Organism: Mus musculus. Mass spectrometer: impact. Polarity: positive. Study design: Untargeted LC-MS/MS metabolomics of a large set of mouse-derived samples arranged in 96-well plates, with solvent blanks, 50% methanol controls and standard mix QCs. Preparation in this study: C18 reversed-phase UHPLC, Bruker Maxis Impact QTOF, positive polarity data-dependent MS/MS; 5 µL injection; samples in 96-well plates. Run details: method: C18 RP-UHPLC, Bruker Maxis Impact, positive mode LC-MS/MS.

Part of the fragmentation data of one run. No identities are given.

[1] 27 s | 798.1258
# mass	Rel. Int.
160.0755	100.0
161.0791	10.5
162.0816	1.5
177.1021	16.7
178.1029	2.2
622.0295	23.5
623.0317	2.5

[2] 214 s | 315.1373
# mass	Rel. Int.
112.0232	9.9
138.0515	5.4
142.0310	12.8
170.0271	100.0
171.0284	8.4
172.0201	4.6
180.0857	11.7
194.1185	4.2
226.0887	26.4

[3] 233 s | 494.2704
# mass	Rel. Int.
144.0774	12.4
277.0959	3.8
418.1190	4.8
491.2632	24.1
491.7633	12.2
492.2593	8.7
494.2708	100.0

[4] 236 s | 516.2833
# mass	Rel. Int.
133.0836	6.6
177.1101	5.2
513.2733	12.8
513.7695	9.4
516.2827	100.0

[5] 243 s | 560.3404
# mass	Rel. Int.
89.0610	94.1
102.0674	44.8
103.0394	38.9
124.0797	41.9
133.0866	100.0
155.0991	38.4
524.2435	90.2
525.2346	40.4
526.2130	37.4
554.2524	49.7
557.2529	62.6
558.2401	78.3

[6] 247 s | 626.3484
# mass	Rel. Int.
125.9913	1.1
133.0868	1.5
166.0891	1.1
287.9423	1.1
351.9624	1.7
353.9600	1.3
373.9625	1.3
393.9734	1.5
394.9754	1.6
395.9704	1.1
413.9736	1.5
414.9810	1.1
415.9751	1.5
416.9777	1.7
475.9955	1.1
477.0009	1.7
477.9954	2.2
478.9875	2.8
540.0058	2.6
541.0073	9.2
542.0063	1.8
558.0071	1.4
559.0154	5.2
560.0142	1.2
622.0243	4.1
623.0328	100.0
623.3383	1.1
624.0327	25.5
624.3432	1.3
626.3503	10.6

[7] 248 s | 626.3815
# mass	Rel. Int.
89.0609	2.4
124.0819	1.5
133.0860	1.8
177.1129	2.4
204.9743	1.3
289.9449	1.4
331.9559	2.0
352.9553	1.1
354.9548	1.3
393.9737	3.1
394.9740	1.2
413.9753	1.3
414.9791	1.4
415.9727	1.3
416.9682	1.6
456.9900	2.6
475.9954	2.1
476.9940	1.5
477.9957	3.7
478.9883	4.8
540.0054	2.9
541.0101	10.2
542.0081	2.8
559.0194	5.7
622.0266	4.4
623.0327	100.0
624.0353	26.5

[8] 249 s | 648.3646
# mass	Rel. Int.
89.0607	5.3
133.0835	6.3
144.0778	3.9
177.1113	7.5
645.3516	7.6
645.8589	5.4
648.3630	100.0

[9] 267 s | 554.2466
# mass	Rel. Int.
148.0035	1.5
413.2701	1.8
500.2169	1.7
502.2589	1.4
518.2251	3.4
536.2330	10.3
537.2386	2.8
554.2455	100.0

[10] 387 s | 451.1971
# mass	Rel. Int.
95.0858	2.6
136.9297	3.3
154.9441	2.5
155.0088	3.4
172.9521	2.7
173.0206	3.7
239.2371	3.7
282.2766	21.4
313.2734	100.0
314.2773	11.8
393.2384	2.8
449.1902	3.5

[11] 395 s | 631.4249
# mass	Rel. Int.
317.1786	21.4
318.1857	3.6
319.1828	2.3
335.1893	100.0
336.1940	26.4
337.1939	3.5
353.1996	97.5
354.2032	19.2
355.2031	2.6
358.2023	2.2
371.2134	2.5
595.4007	2.6
596.4076	2.4

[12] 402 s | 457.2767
# mass	Rel. Int.
401.1684	3.6
419.1790	12.4
457.2787	100.0

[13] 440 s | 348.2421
# mass	Rel. Int.
83.0869	8.1
99.0211	10.4
112.0288	64.7
121.0331	36.7
121.1056	6.5
131.0007	26.6
149.0121	61.3
150.0152	7.9
167.0213	23.1
193.1197	5.9
223.0480	35.9
230.1316	7.0
237.2202	5.8
293.1783	20.0
311.1883	100.0
312.1941	20.4
313.1994	8.6
329.2011	72.0
330.2047	15.1

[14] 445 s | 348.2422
# mass	Rel. Int.
81.0704	2.8
97.1031	3.3
107.0881	3.8
112.0282	8.6
112.9903	3.7
121.0341	4.1
121.1015	3.1
131.0006	27.1
135.1143	2.8
149.0104	26.2
167.0229	12.0
168.0254	2.3
193.1152	4.7
219.2115	2.6
223.0484	16.1
230.1365	4.7
293.1789	24.5
294.1820	5.5
311.1898	100.0
312.1957	13.2
313.1899	2.8
329.1998	66.8
330.2034	14.1

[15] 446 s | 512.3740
# mass	Rel. Int.
83.0851	2.7
95.0870	2.5
112.0285	18.4
121.0336	2.7
121.1012	3.9
123.1171	2.8
131.0014	10.8
135.1189	3.9
149.0121	12.8
149.1317	3.8
167.0246	5.0
184.1129	3.6
193.1149	8.5
202.1212	3.1
219.2115	2.2
223.0482	21.4
224.0541	2.5
230.1348	58.6
237.2200	5.5
239.1389	3.5
293.1808	13.8
294.1833	6.7
311.1894	61.2
311.2579	7.4
312.1928	12.8
312.2638	2.2
329.1991	48.9
330.2033	6.6
331.2059	3.1
341.3047	2.9
348.2437	100.0
348.7439	50.0
349.2427	10.3
367.2169	11.4
368.2195	3.4
385.2243	10.7

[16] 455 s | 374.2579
# mass	Rel. Int.
81.0695	10.8
95.0872	15.7
98.9756	3.7
109.1002	6.6
111.0807	3.9
112.0293	10.2
121.0339	3.7
121.1023	4.3
123.1181	3.9
131.0013	40.9
133.1016	4.3
134.9937	4.2
135.1157	4.4
147.1178	5.1
149.0113	44.6
149.1356	3.7
167.0225	21.3
197.1185	8.5
206.1248	5.3
223.0484	14.4
263.2355	11.8
319.1950	23.6
320.2035	5.5
337.2050	100.0
338.2082	18.1
339.2067	4.6
355.2172	16.4

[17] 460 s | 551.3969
# mass	Rel. Int.
81.0712	4.4
95.0863	3.0
109.1016	3.9
123.1162	4.5
131.0017	17.4
133.1004	1.9
135.1165	2.1
137.1330	1.9
149.0124	26.9
151.1486	2.0
161.1329	2.7
167.0212	13.2
175.1494	2.0
197.1194	36.0
206.1245	33.1
223.0478	2.1
243.1428	16.6
245.2266	1.9
263.2367	13.0
264.2413	2.0
319.1953	17.7
320.1999	3.8
337.2049	78.1
337.2738	6.1
338.2094	14.9
338.2786	1.8
339.2089	3.6
341.1982	2.1
355.2161	11.5
356.2203	2.6
374.2581	100.0
374.7598	58.8
375.2611	13.2
375.7610	2.1
376.2541	3.7
393.2336	6.5

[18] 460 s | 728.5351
# mass	Rel. Int.
149.0123	1.5
197.1193	7.2
206.1245	6.5
243.1426	5.9
263.2372	1.6
319.1942	1.9
337.2052	9.2
337.2732	2.1
338.2084	1.6
355.2173	1.3
374.2581	94.9
374.7600	47.3
375.2614	13.5
375.7628	2.6
376.2549	1.7
376.7551	1.0
377.2665	100.0
378.2700	16.3
379.2740	1.1
393.2322	2.2

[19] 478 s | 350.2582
# mass	Rel. Int.
93.0198	4.2
98.9753	4.0
112.0279	22.3
121.0322	5.6
131.0014	41.7
149.0121	37.5
167.0220	14.7
223.0499	27.9
231.1443	15.2
295.1972	22.8
313.2050	59.1
314.2083	11.2
331.2153	100.0
332.2194	16.8
335.2100	5.7

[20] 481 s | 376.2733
# mass	Rel. Int.
95.0872	3.5
109.1006	7.1
112.0281	54.0
121.0327	17.6
121.0996	4.6
131.0012	28.6
135.1158	5.7
149.0119	33.1
149.1313	7.0
167.0238	11.0
207.1303	3.5
223.0490	27.5
244.1512	6.2
265.2458	2.9
321.2092	15.6
322.2105	2.8
323.2065	3.4
339.2194	100.0
339.2895	3.3
340.2254	15.5
343.2131	3.6
357.2314	33.6
358.2348	6.7

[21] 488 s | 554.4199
# mass	Rel. Int.
83.0867	2.1
97.1029	2.2
109.1013	2.4
111.1190	2.2
112.0278	7.2
121.0302	3.1
121.0994	2.9
131.0008	5.0
135.1133	2.1
149.0116	7.4
167.0205	3.1
207.1339	13.5
216.1317	2.3
223.0475	9.6
244.1510	41.3
245.1527	2.3
247.2444	2.6
253.1574	2.9
265.2530	2.8
266.2568	2.1
321.2109	8.6
339.2211	54.2
339.2858	4.8
340.2239	9.7
340.2912	2.0
341.2249	1.8
357.2299	15.6
358.2307	2.4
376.2737	100.0
376.7757	54.6
377.2783	13.6
377.7881	1.9
378.2720	2.2
395.2485	6.4
413.2617	6.5
551.6321	2.3

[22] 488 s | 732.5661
# mass	Rel. Int.
244.1504	2.8
339.2196	1.5
376.2736	24.1
376.7747	11.8
377.2766	2.9
379.2820	100.0
380.2853	16.1
381.2869	1.2

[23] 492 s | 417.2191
# mass	Rel. Int.
98.9769	3.6
116.9840	2.7
175.1165	3.6
325.2167	100.0
326.2196	30.8
327.2231	3.1

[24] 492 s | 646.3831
# mass	Rel. Int.
161.0590	22.2
162.0626	2.2
175.1119	9.3
177.0897	6.1
205.0857	3.5
217.1223	100.0
218.1248	16.7
219.1309	1.4
255.1353	2.4
261.1483	53.1
262.1507	8.0
263.1576	1.5
269.1538	3.7
270.1585	1.0
325.2162	95.0
326.2197	20.0
327.2235	3.7
367.2257	5.4
368.2246	1.5
391.2256	4.1
